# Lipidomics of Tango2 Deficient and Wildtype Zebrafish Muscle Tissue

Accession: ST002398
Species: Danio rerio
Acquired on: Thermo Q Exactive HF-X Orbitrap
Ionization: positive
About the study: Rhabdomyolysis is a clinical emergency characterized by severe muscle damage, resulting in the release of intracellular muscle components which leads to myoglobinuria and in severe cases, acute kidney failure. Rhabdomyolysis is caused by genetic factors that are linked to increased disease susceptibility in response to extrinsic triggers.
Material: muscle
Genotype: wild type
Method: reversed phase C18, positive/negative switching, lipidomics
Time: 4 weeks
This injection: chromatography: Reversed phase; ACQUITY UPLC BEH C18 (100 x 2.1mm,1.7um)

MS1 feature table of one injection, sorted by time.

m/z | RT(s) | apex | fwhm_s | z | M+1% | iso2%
1087.4863 | 501 | 1.5e6 | 7 | - | - | -
1356.3704 | 501 | 1.5e6 | 48 | - | - | -
846.5643 | 503 | 3.0e7 | 9 | 1 | 49 | -
1706.1203 | 503 | 3.8e6 | 8 | 1 | 86 | 64
717.4044 | 503 | 3.1e6 | 8 | 1 | 61 | -
661.5286 | 503 | 2.3e6 | 7 | - | - | -
493.2505 | 503 | 1.9e6 | 8 | - | - | -
607.3905 | 503 | 1.5e6 | 9 | - | - | -
1754.7207 | 503 | 1.4e6 | 15 | 1 | 120 | -
884.5778 | 504 | 3.5e7 | 8 | 1 | 53 | 13
916.5262 | 504 | 2.5e7 | 7 | 1 | 62 | 23
1756.1337 | 504 | 2.1e7 | 7 | 1 | 108 | 69
661.4382 | 504 | 1.7e7 | 9 | 1 | 49 | 13
750.5047 | 504 | 7.4e6 | 9 | 1 | 41 | -
1501.4107 | 504 | 5.7e6 | 340 | - | - | -
605.3757 | 504 | 5.5e6 | 9 | 1 | 53 | -
841.4771 | 504 | 5.4e6 | 8 | 1 | 49 | -
639.5831 | 504 | 4.5e6 | 19 | 1 | 53 | -
1732.1351 | 504 | 4.4e6 | 7 | 1 | 147 | 81
1664.0704 | 504 | 3.2e6 | 7 | 1 | 126 | -
796.5493 | 504 | 2.8e6 | 22 | 1 | 54 | -
734.5303 | 504 | 2.7e6 | 8 | 1 | 38 | -
549.3129 | 504 | 2.2e6 | 8 | - | - | -
668.3707 | 504 | 2.0e6 | 7 | - | - | -
550.3302 | 504 | 1.8e6 | 5 | - | - | -
414.4304 | 504 | 1.7e6 | 8 | - | - | -
1644.1048 | 504 | 1.6e6 | 8 | - | - | -
857.4525 | 504 | 1.4e6 | 7 | - | - | -
908.5889 | 504 | 1.4e6 | 7 | - | - | -
1632.1006 | 505 | 5.7e6 | 7 | 1 | 105 | -
691.5105 | 505 | 1.8e6 | 11 | - | - | -
843.5708 | 505 | 1.8e6 | 9 | - | - | -
876.5521 | 507 | 1.9e7 | 9 | 1 | 58 | -
1682.1168 | 507 | 7.4e6 | 7 | 1 | 116 | 50
850.5774 | 507 | 3.7e6 | 8 | 1 | 54 | -
712.5280 | 507 | 3.3e6 | 9 | - | - | -
1709.1326 | 507 | 1.4e6 | 11 | - | - | -
808.4891 | 508 | 5.8e6 | 9 | 1 | 43 | -
1649.4485 | 508 | 5.7e6 | 260 | - | - | -
1721.4690 | 508 | 4.5e6 | 204 | - | - | -
1800.4865 | 508 | 2.4e6 | 32 | - | - | -
1533.0754 | 508 | 2.3e6 | 22 | - | - | -
1504.4083 | 508 | 1.7e6 | 95 | - | - | -
1869.5073 | 508 | 1.5e6 | 111 | - | - | -
1572.0081 | 508 | 1.5e6 | 7 | 1 | 113 | -
1658.1155 | 509 | 5.9e6 | 12 | 1 | 106 | -
1541.0425 | 509 | 2.0e6 | 7 | - | - | -
717.4460 | 509 | 1.9e6 | 11 | - | - | -
1356.3704 | 509 | 1.6e6 | 7 | - | - | -
776.5203 | 511 | 2.3e7 | 11 | 1 | 45 | -
760.5467 | 511 | 7.1e6 | 9 | 1 | 45 | -
792.4917 | 511 | 5.6e6 | 8 | 1 | 40 | -
1508.0704 | 511 | 3.2e6 | 7 | - | - | -
1060.2947 | 511 | 1.6e6 | 34 | - | - | -
810.5626 | 512 | 2.5e7 | 9 | 1 | 53 | -
1608.1020 | 512 | 2.1e7 | 8 | 1 | 91 | 47
842.5105 | 512 | 1.8e7 | 8 | 1 | 40 | 22
767.4607 | 512 | 5.9e6 | 12 | 1 | 50 | -
703.4092 | 512 | 4.1e6 | 8 | 1 | 39 | -
984.2765 | 512 | 3.3e6 | 202 | - | - | -
657.5927 | 512 | 2.7e6 | 34 | - | - | -
719.3830 | 512 | 2.7e6 | 8 | - | - | -
739.4800 | 512 | 2.4e6 | 8 | - | - | -
592.4556 | 512 | 1.8e6 | 9 | - | - | -
1430.3888 | 512 | 1.6e6 | 160 | - | - | -
294.1598 | 512 | 1.4e6 | 8 | - | - | -
822.5643 | 513 | 2.7e7 | 12 | 1 | 47 | 17
738.5438 | 513 | 9.5e6 | 11 | - | - | -
591.3601 | 513 | 9.4e6 | 8 | 1 | 36 | -
653.4421 | 513 | 8.3e6 | 8 | 1 | 41 | -
663.4177 | 513 | 6.6e6 | 7 | 1 | 30 | -
623.3859 | 513 | 6.2e6 | 9 | - | - | -
535.2966 | 513 | 4.3e6 | 7 | 1 | 35 | -
670.4688 | 513 | 2.8e6 | 7 | - | - | -
1532.0725 | 513 | 2.1e6 | 23 | - | - | -
909.2581 | 513 | 1.5e6 | 24 | - | - | -
1640.0676 | 515 | 1.1e7 | 11 | 1 | 105 | 62
597.4881 | 515 | 7.4e6 | 12 | 1 | 47 | -
1590.0555 | 515 | 4.7e6 | 9 | 1 | 92 | -
1623.0283 | 515 | 3.7e6 | 5 | 1 | 70 | -
634.4797 | 515 | 3.0e6 | 8 | - | - | -
864.5132 | 515 | 2.3e6 | 7 | - | - | -
663.6403 | 515 | 1.8e6 | 171 | - | - | -
790.5368 | 516 | 2.7e7 | 8 | 1 | 54 | -
623.5034 | 516 | 1.5e7 | 12 | 1 | 46 | 12
874.4787 | 516 | 1.1e7 | 9 | 1 | 52 | -
824.5241 | 516 | 8.5e6 | 8 | 1 | 38 | -
1678.0508 | 516 | 3.4e6 | 7 | 1 | 147 | -
683.5042 | 516 | 3.3e6 | 5 | - | - | -
343.2954 | 516 | 2.8e6 | 78 | - | - | -
608.4652 | 516 | 2.7e6 | 5 | - | - | -
1717.0174 | 516 | 2.6e6 | 5 | - | - | -
355.2838 | 516 | 2.5e6 | 28 | - | - | -
349.3463 | 516 | 2.3e6 | 8 | - | - | -
1281.3525 | 516 | 2.1e6 | 170 | - | - | -
1603.0572 | 516 | 2.1e6 | 5 | - | - | -
1667.0886 | 516 | 1.8e6 | 11 | - | - | -
596.4754 | 516 | 1.6e6 | 7 | - | - | -
851.6362 | 517 | 3.1e7 | 9 | 1 | 53 | 14
366.3730 | 517 | 2.4e7 | 8 | 1 | 28 | -
